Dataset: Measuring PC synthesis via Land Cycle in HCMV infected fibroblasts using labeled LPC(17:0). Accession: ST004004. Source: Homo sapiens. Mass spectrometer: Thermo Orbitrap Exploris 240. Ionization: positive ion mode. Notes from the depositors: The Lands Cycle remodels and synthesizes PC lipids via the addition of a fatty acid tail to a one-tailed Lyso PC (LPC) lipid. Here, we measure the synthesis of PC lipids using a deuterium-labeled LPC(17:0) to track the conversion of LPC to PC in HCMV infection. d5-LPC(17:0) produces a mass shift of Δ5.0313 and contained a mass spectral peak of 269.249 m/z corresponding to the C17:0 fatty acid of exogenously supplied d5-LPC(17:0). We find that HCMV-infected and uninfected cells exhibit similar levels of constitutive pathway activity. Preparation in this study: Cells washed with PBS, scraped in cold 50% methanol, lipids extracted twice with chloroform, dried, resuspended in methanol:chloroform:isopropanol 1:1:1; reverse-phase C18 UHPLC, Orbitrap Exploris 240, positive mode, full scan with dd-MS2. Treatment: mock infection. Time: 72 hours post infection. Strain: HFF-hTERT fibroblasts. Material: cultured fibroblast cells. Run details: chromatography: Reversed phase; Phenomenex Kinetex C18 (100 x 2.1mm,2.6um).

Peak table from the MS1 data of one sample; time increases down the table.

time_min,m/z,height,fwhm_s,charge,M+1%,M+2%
7.96,523.519,4.3e5,4,-,-,-
7.96,818.565,2.5e5,10,1,65,-
7.96,823.668,2.4e5,7,-,-,-
7.96,563.464,1.8e5,3,-,-,-
7.96,575.539,1.6e5,3,-,-,-
7.96,862.630,1.5e5,10,-,-,-
7.96,882.563,1.5e5,6,-,-,-
7.96,705.590,1.4e5,23,-,-,-
7.97,840.635,2.1e5,17,-,-,-
7.97,890.584,1.5e5,7,-,-,-
7.97,818.604,1.5e5,19,-,-,-
7.97,572.436,1.4e5,10,-,-,-
7.98,760.522,4.7e5,6,1,46,-
7.98,808.620,1.7e5,17,1,70,-
7.98,425.174,1.3e5,27,-,-,-
7.98,792.565,7.5e4,19,-,-,-
8.00,788.556,5.4e5,4,1,55,-
8.00,834.653,3.8e5,10,-,-,-
8.00,810.537,2.1e5,6,-,-,-
8.00,798.524,1.2e5,15,-,-,-
8.00,895.617,8.3e4,6,-,-,-
8.01,796.666,4.0e5,4,1,45,-
8.01,855.662,1.9e5,10,-,-,-
8.01,850.631,1.9e5,14,1,73,-
8.01,798.588,1.7e5,4,-,-,-
8.02,1124.802,3.8e5,4,1,70,-
8.02,634.540,3.2e5,6,-,-,-
8.02,828.548,2.8e5,3,1,36,-
8.02,639.495,2.0e5,5,-,-,-
8.02,718.634,1.6e5,6,1,73,-
8.02,617.513,1.5e5,6,-,-,-
8.02,816.548,1.4e5,7,-,-,-
8.02,756.552,1.4e5,5,-,-,-
8.04,794.566,5.0e5,12,-,-,-
8.04,1146.784,2.6e5,3,1,85,-
8.04,599.503,2.0e5,5,-,-,-
8.04,549.488,1.8e5,6,-,-,-
8.04,901.636,9.2e4,7,-,-,-
8.04,402.208,9.2e4,16,-,-,-
8.05,762.655,4.7e5,11,1,25,-
8.05,590.548,3.7e5,3,-,-,-
8.05,584.525,2.4e5,7,-,-,-
8.05,879.588,2.2e5,15,-,-,-
8.05,770.639,2.0e5,14,-,-,-
8.05,669.686,1.4e5,3,-,-,-
8.05,704.578,1.1e5,3,-,-,-
8.05,221.117,9.0e4,8,-,-,-
8.05,831.694,8.7e4,6,-,-,-
8.06,766.654,3.3e5,4,-,-,-
8.06,589.480,2.1e5,6,1,50,-
8.06,668.618,1.5e5,6,1,64,-
8.06,550.491,1.2e5,3,-,-,-
8.06,856.665,1.1e5,8,-,-,-
8.06,946.572,6.5e4,6,-,-,-
8.08,798.538,4.4e5,10,1,46,-
8.08,1150.817,3.0e5,4,1,62,-
8.08,895.574,2.0e5,11,-,-,-
8.09,878.584,3.9e5,10,-,-,-
8.09,1153.828,2.3e5,5,-,-,-
8.09,1172.800,2.2e5,4,1,79,-
8.09,1202.791,1.9e5,4,-,-,-
8.09,868.555,1.8e5,12,1,69,-
8.09,826.571,1.8e5,10,-,-,-
8.09,862.571,1.2e5,4,-,-,-
8.09,569.366,1.2e5,8,-,-,-
8.09,489.415,1.0e5,13,-,-,-
8.09,366.373,1.0e5,6,-,-,-
8.09,832.582,9.9e4,6,-,-,-
8.10,797.624,5.9e5,19,1,28,-
8.10,843.662,3.4e5,12,1,53,30
8.10,883.616,2.0e5,8,-,-,-
8.10,685.616,1.3e5,9,-,-,-
8.10,521.366,1.0e5,10,-,-,-
8.10,900.606,9.1e4,6,-,-,-
8.12,742.574,5.7e5,20,1,57,-
8.12,562.556,4.5e5,4,1,43,-
8.12,706.574,2.3e5,4,-,-,-
8.12,804.548,1.6e5,6,-,-,-
8.12,848.613,1.1e5,14,-,-,-
8.12,705.562,8.1e4,10,-,-,-
8.13,682.681,5.0e5,3,1,62,-
8.13,896.578,1.2e5,12,-,-,-
8.13,674.504,1.2e5,3,-,-,-
8.15,581.561,5.7e5,4,-,-,-
8.15,1162.818,3.5e5,4,1,88,-
8.15,1184.800,2.9e5,3,-,-,-
8.15,339.345,1.2e5,63,-,-,-
8.15,341.269,9.8e4,29,-,-,-
8.16,837.683,2.3e5,10,1,72,-
8.16,918.708,2.2e5,4,1,57,-
8.16,781.573,1.7e5,15,-,-,-
8.16,821.624,1.4e5,18,-,-,-
8.16,638.572,1.3e5,7,-,-,-
8.16,823.640,1.0e5,24,-,-,-
8.16,536.165,1.0e5,4,-,-,-
8.17,593.598,6.2e5,4,1,39,-
8.17,798.681,2.7e5,4,-,-,-
8.17,802.571,2.7e5,11,1,69,-
8.17,694.495,1.8e5,5,-,-,-
8.17,694.718,1.6e5,3,-,-,-
8.17,761.712,1.5e5,6,-,-,-
8.17,778.589,1.5e5,3,-,-,-
8.17,577.480,1.5e5,3,-,-,-
8.17,537.488,1.4e5,6,-,-,-
8.17,643.527,1.4e5,6,-,-,-
8.17,765.642,1.3e5,9,-,-,-
8.17,889.636,1.1e5,10,-,-,-
8.17,572.525,1.1e5,3,-,-,-
8.19,652.671,4.4e5,4,1,41,-
8.19,774.538,3.3e5,6,1,53,-
8.19,587.548,1.8e5,4,-,-,-
8.19,682.574,1.5e5,4,-,-,-
8.19,624.640,1.3e5,3,-,-,-
8.19,517.447,9.4e4,19,-,-,-
8.19,603.534,8.7e4,7,-,-,-
8.19,946.571,8.3e4,7,-,-,-
8.19,865.649,8.0e4,12,-,-,-
8.19,420.219,7.9e4,10,-,-,-
8.20,784.621,6.1e5,19,1,53,21
8.20,664.624,1.4e5,3,-,-,-
8.20,846.621,8.8e4,8,-,-,-
8.20,620.527,8.1e4,7,-,-,-
8.20,900.607,6.2e4,4,-,-,-
8.21,610.540,5.9e5,10,1,43,-
8.21,780.589,5.5e5,10,1,55,-
8.21,615.495,4.9e5,8,1,44,-
8.21,694.634,3.1e5,10,1,65,-
8.21,736.612,2.0e5,18,-,-,-
8.21,569.367,6.8e4,7,-,-,-
8.23,624.236,4.8e5,6,1,32,32
8.23,575.503,2.9e5,9,1,47,-
8.23,830.563,7.4e4,5,-,-,-
8.24,820.582,4.6e5,5,1,58,-
8.24,1138.817,4.0e5,3,1,50,-
8.24,792.670,3.2e5,4,-,-,-
8.24,911.801,1.6e5,4,-,-,-
8.24,842.563,1.5e5,6,-,-,-
8.24,904.600,7.5e4,7,-,-,-
8.24,521.367,5.7e4,6,-,-,-
8.25,781.647,5.0e5,12,1,64,22
8.25,1160.800,2.1e5,4,-,-,-
8.25,460.306,8.3e4,9,-,-,-
8.25,225.196,5.5e4,5,-,-,-
8.27,515.387,3.5e5,6,-,-,-
8.27,531.462,1.0e5,15,-,-,-
8.27,494.411,8.8e4,10,-,-,-
8.27,258.270,7.8e4,8,-,-,-
8.27,507.365,7.3e4,11,-,-,-
8.28,582.582,6.3e5,4,1,34,-
8.28,563.503,3.7e5,6,1,47,-
8.28,603.572,1.7e5,6,1,41,-
8.28,608.527,1.4e5,6,-,-,-
8.28,687.665,1.1e5,5,1,56,-
8.28,790.654,1.0e5,15,-,-,-
8.28,551.371,6.6e4,6,-,-,-
8.29,603.496,5.7e5,7,1,49,-
8.29,682.634,4.0e5,6,1,49,-
8.29,812.554,2.8e5,6,1,43,-
8.29,847.665,1.3e5,13,-,-,-
8.29,668.618,8.3e4,5,-,-,-
8.31,1150.818,4.9e5,3,1,53,24
8.31,996.731,4.6e5,4,1,65,-
8.31,778.571,3.3e5,6,1,46,-
8.31,1172.799,2.6e5,4,1,67,-
8.31,822.636,1.6e5,16,-,-,-
8.31,864.646,1.4e5,15,-,-,-
8.31,797.650,1.2e5,11,-,-,-
8.31,876.587,8.3e4,6,-,-,-
8.31,503.356,7.8e4,13,-,-,-
8.31,864.727,5.7e4,4,-,-,-
8.32,720.650,1.5e5,8,-,-,-
8.32,853.649,1.4e5,20,-,-,-
8.32,288.922,7.4e4,10,-,-,-
8.32,847.684,6.4e4,6,-,-,-
8.33,786.681,5.7e5,5,-,-,-
8.33,630.558,5.4e4,6,-,-,-
8.35,597.509,4.2e5,4,1,40,-
8.35,636.556,3.4e5,6,1,38,-
8.35,641.511,2.4e5,7,1,64,-
8.35,845.679,2.2e5,10,-,-,-
8.35,670.561,1.5e5,3,-,-,-
8.35,793.592,1.1e5,6,-,-,-
8.35,810.636,1.0e5,23,1,59,-
8.36,636.592,5.9e5,4,1,42,-
8.36,641.546,4.9e5,5,-,-,-
8.36,576.571,4.6e5,4,1,43,-
8.36,1215.991,4.4e5,3,1,77,-
8.36,852.646,2.7e5,15,-,-,-
8.36,687.478,2.4e5,5,1,42,-
8.36,601.521,2.1e5,7,-,-,-
8.36,1009.767,1.8e5,3,-,-,-
8.36,594.582,1.8e5,4,-,-,-
8.36,693.563,1.7e5,4,-,-,-
8.36,616.563,1.6e5,3,-,-,-
8.36,893.623,1.6e5,10,1,63,-
8.36,737.713,1.5e5,4,-,-,-
8.36,857.678,1.4e5,10,1,66,-
8.36,877.636,1.3e5,9,-,-,-
8.36,851.638,1.3e5,11,-,-,-
8.36,971.640,1.1e5,13,-,-,-
8.36,410.348,6.1e4,10,-,-,-
8.38,903.652,4.9e5,13,1,55,-
8.38,824.614,3.3e5,13,-,-,-
8.38,637.624,2.3e5,4,-,-,-
8.38,806.605,1.7e5,11,-,-,-
8.38,897.634,1.5e5,11,1,63,-
8.38,629.587,1.4e5,6,-,-,-
8.38,839.679,1.2e5,11,-,-,-
8.38,1245.027,1.1e5,3,-,-,-
8.38,602.447,7.2e4,7,-,-,-
8.38,228.966,6.0e4,5,-,-,-
8.39,812.696,5.6e5,5,-,-,-
8.39,629.511,5.2e5,7,1,39,-
8.39,780.669,3.2e5,3,-,-,-
8.39,462.266,9.6e4,15,-,-,-
8.39,601.486,9.5e4,42,-,-,-
8.39,921.646,9.4e4,11,-,-,-
8.40,840.646,6.2e5,15,1,61,-
8.40,663.496,3.8e5,5,1,41,-
8.40,708.649,2.8e5,9,1,62,-
8.40,589.519,2.6e5,6,1,51,-
8.40,766.570,2.5e5,7,1,48,-
8.40,669.577,2.2e5,3,-,-,-
8.40,786.637,2.2e5,14,1,60,-
8.40,724.644,1.8e5,6,-,-,-
8.40,715.509,1.1e5,3,-,-,-
8.40,762.527,8.3e4,15,-,-,-
8.40,763.628,8.2e4,15,-,-,-
8.40,503.414,6.2e4,15,-,-,-
8.40,972.644,6.1e4,9,-,-,-
8.42,607.470,1.1e5,4,-,-,-
8.42,634.542,1.1e5,8,1,46,-
8.42,890.743,1.0e5,4,-,-,-
8.42,823.601,8.8e4,5,-,-,-
8.42,965.622,7.2e4,16,-,-,-
8.42,737.585,5.5e4,5,-,-,-
8.43,602.587,4.5e5,7,1,47,-
8.43,798.637,3.8e5,22,1,53,-
8.43,620.597,2.7e5,7,1,45,-
8.43,313.274,1.9e5,10,-,-,-
8.43,920.643,1.5e5,13,-,-,-
8.43,750.627,9.4e4,18,-,-,-
8.43,788.554,8.5e4,4,-,-,-
8.44,670.634,6.2e5,4,1,53,-
8.44,748.621,5.9e5,17,-,-,-
8.44,833.678,5.0e5,16,-,-,-
8.44,788.640,2.1e5,7,1,38,-
8.44,812.541,1.1e5,19,-,-,-
8.44,648.556,1.0e5,7,-,-,-
8.44,643.582,7.6e4,6,-,-,-
8.44,569.367,6.7e4,9,-,-,-
8.46,551.551,6.0e5,4,1,42,-
8.46,652.671,2.5e5,5,-,-,-
8.46,850.629,9.9e4,17,-,-,-
8.46,573.533,8.8e4,3,-,-,-
8.46,807.689,8.6e4,3,-,-,-
8.46,614.571,8.4e4,5,-,-,-
8.46,509.456,7.8e4,3,-,-,-
8.47,684.590,4.9e5,4,1,45,-
8.47,698.665,7.8e4,4,-,-,-
8.47,593.466,5.7e4,7,-,-,-
8.48,380.352,2.8e5,5,1,31,-
8.48,749.712,2.4e5,4,1,52,-
8.48,756.634,1.2e5,6,1,54,-
8.48,619.527,1.2e5,6,-,-,-
8.48,721.718,1.0e5,5,-,-,-
8.48,420.219,5.3e4,24,-,-,-
8.50,804.587,2.2e5,7,1,47,-
8.50,579.535,1.7e5,6,1,38,-
8.50,546.360,6.9e4,35,-,-,-
8.50,783.570,6.0e4,9,-,-,-
8.50,871.693,6.0e4,17,-,-,-
8.50,725.366,5.6e4,9,-,-,-
8.51,622.543,6.3e5,4,1,38,-
8.51,701.681,4.3e5,4,1,42,-
8.51,596.597,3.4e5,4,1,52,-
8.51,582.550,3.4e5,4,1,48,-
8.51,749.624,2.7e5,16,-,-,-
8.51,332.321,1.3e5,7,-,-,-
8.51,740.657,1.3e5,4,-,-,-
8.51,1164.834,1.2e5,3,-,-,-
8.51,861.681,1.0e5,13,-,-,-
8.51,826.569,1.0e5,7,-,-,-
8.51,814.569,8.7e4,6,-,-,-
8.51,595.529,8.3e4,5,-,-,-
8.51,638.517,8.0e4,5,-,-,-
8.51,661.518,7.6e4,3,-,-,-
8.51,766.655,7.2e4,16,-,-,-
8.51,641.511,6.4e4,4,-,-,-
8.51,405.210,6.2e4,10,-,-,-
8.51,410.348,5.9e4,10,-,-,-
8.51,858.681,5.2e4,6,-,-,-
8.53,866.662,2.5e5,14,1,53,-
8.53,327.289,1.8e5,11,-,-,-
8.53,325.274,1.5e5,6,-,-,-
8.53,633.485,1.4e5,7,1,46,-
8.53,654.603,1.3e5,6,-,-,-
8.53,793.591,9.7e4,5,-,-,-
8.53,660.592,6.8e4,25,-,-,-
8.53,415.211,5.8e4,23,-,-,-
8.54,839.699,5.4e5,12,1,67,-
8.54,682.634,1.7e5,6,1,43,-
8.54,795.662,7.1e4,14,-,-,-
8.54,784.665,5.7e4,5,-,-,-
8.55,800.697,6.3e5,4,-,-,-
8.55,668.595,5.5e5,5,1,44,-
8.55,774.637,5.3e5,16,1,58,-
8.55,747.733,3.1e5,4,1,48,-
8.57,821.679,5.6e5,16,-,-,-
8.57,891.652,1.3e5,10,1,50,-
8.57,796.666,1.2e5,13,-,-,-
8.57,429.240,5.9e4,5,-,-,-
8.58,622.613,2.0e5,6,1,49,-
8.58,830.709,1.1e5,10,-,-,-
8.58,490.389,6.5e4,7,-,-,-
8.58,355.070,4.9e4,9,-,-,-
8.59,848.694,3.2e5,6,1,57,98
8.59,590.587,2.4e5,5,1,35,-
8.59,608.598,1.4e5,5,-,-,-
8.59,630.579,1.2e5,3,-,-,-
8.59,808.621,8.7e4,18,-,-,-
8.59,908.642,8.2e4,10,-,-,-
8.59,665.569,5.6e4,15,-,-,-
8.59,922.658,5.0e4,8,-,-,-
8.61,826.712,2.7e5,4,-,-,-
8.61,780.587,2.2e5,7,1,43,-
8.61,710.712,1.4e5,3,1,70,-
8.61,765.642,1.1e5,17,-,-,-
8.61,776.642,1.0e5,14,-,-,-
8.61,917.667,9.9e4,11,-,-,-
8.61,783.653,8.3e4,6,-,-,-
8.61,825.672,8.0e4,8,-,-,-
8.61,848.732,6.6e4,11,-,-,-
8.61,866.743,6.4e4,4,-,-,-
8.61,563.413,6.1e4,15,-,-,-
8.61,640.551,5.0e4,11,-,-,-
8.62,849.681,5.8e5,13,1,54,17
8.62,758.605,4.5e5,9,1,53,-
8.62,794.686,3.7e5,4,1,60,-
8.62,854.662,2.1e5,15,1,64,-
8.62,609.592,1.8e5,3,1,58,-
8.62,913.816,1.6e5,4,1,63,-
8.62,878.685,1.1e5,3,-,-,-
8.62,643.603,7.2e4,7,-,-,-
8.62,648.558,6.5e4,6,-,-,-
8.62,848.651,5.6e4,14,-,-,-
8.63,638.572,5.8e5,7,1,46,8
8.63,722.665,3.3e5,7,1,51,-
8.63,859.694,1.5e5,16,-,-,-
8.63,605.587,1.1e5,4,-,-,-
8.63,610.542,1.1e5,4,-,-,-
8.63,570.550,8.3e4,3,-,-,-
8.63,659.501,6.7e4,7,-,-,-
8.63,793.674,5.6e4,11,-,-,-
8.65,565.519,6.1e5,5,1,41,-
8.65,698.254,5.8e5,5,1,50,34
8.65,634.613,5.6e5,4,1,40,-
8.65,643.527,5.2e5,7,1,41,-
8.65,684.650,4.0e5,6,1,49,-
8.65,656.595,3.8e5,5,1,35,-
8.65,692.655,1.2e5,3,-,-,-
8.65,621.485,1.2e5,3,-,-,-
8.65,520.509,1.1e5,4,-,-,-
8.65,670.634,6.6e4,3,-,-,-
8.65,703.574,5.5e4,6,-,-,-
8.65,527.320,5.1e4,17,-,-,-
8.66,829.705,5.6e5,11,-,-,-
8.66,730.613,4.8e5,4,1,42,-
8.66,603.535,3.7e5,7,1,44,-
8.66,694.718,3.2e5,5,1,46,-
8.66,860.695,2.4e5,6,1,53,-
8.66,838.711,1.8e5,4,-,-,-
8.66,800.652,1.5e5,22,-,-,-
8.66,735.733,1.4e5,4,-,-,-
8.66,680.702,1.1e5,3,-,-,-
8.66,732.648,7.3e4,3,-,-,-
8.66,918.671,6.1e4,11,-,-,-
8.66,802.570,6.1e4,7,-,-,-
8.66,735.572,5.5e4,13,-,-,-
8.66,934.658,5.2e4,5,-,-,-
8.68,842.662,4.2e5,17,1,63,-
8.68,847.695,1.7e5,13,-,-,-
8.68,818.602,1.0e5,4,-,-,-
8.68,683.319,7.6e4,6,-,-,-
8.68,721.594,7.2e4,3,-,-,-
8.68,762.637,6.6e4,22,-,-,-
8.69,790.655,1.5e5,16,-,-,-
8.69,662.572,1.2e5,5,-,-,-
8.69,667.527,1.0e5,4,-,-,-
8.69,746.665,7.3e4,5,-,-,-
8.69,402.208,4.9e4,10,-,-,-
8.70,785.624,1.4e5,8,-,-,-
8.70,892.759,6.7e4,7,1,81,-
8.72,593.466,5.5e4,13,-,-,-
8.73,548.504,6.0e5,4,1,38,-
8.73,632.597,2.6e5,4,1,46,-
8.73,853.715,9.6e4,12,-,-,-
8.73,806.603,8.8e4,7,1,47,-
8.73,791.658,8.0e4,18,-,-,-
8.73,553.459,7.6e4,3,-,-,-
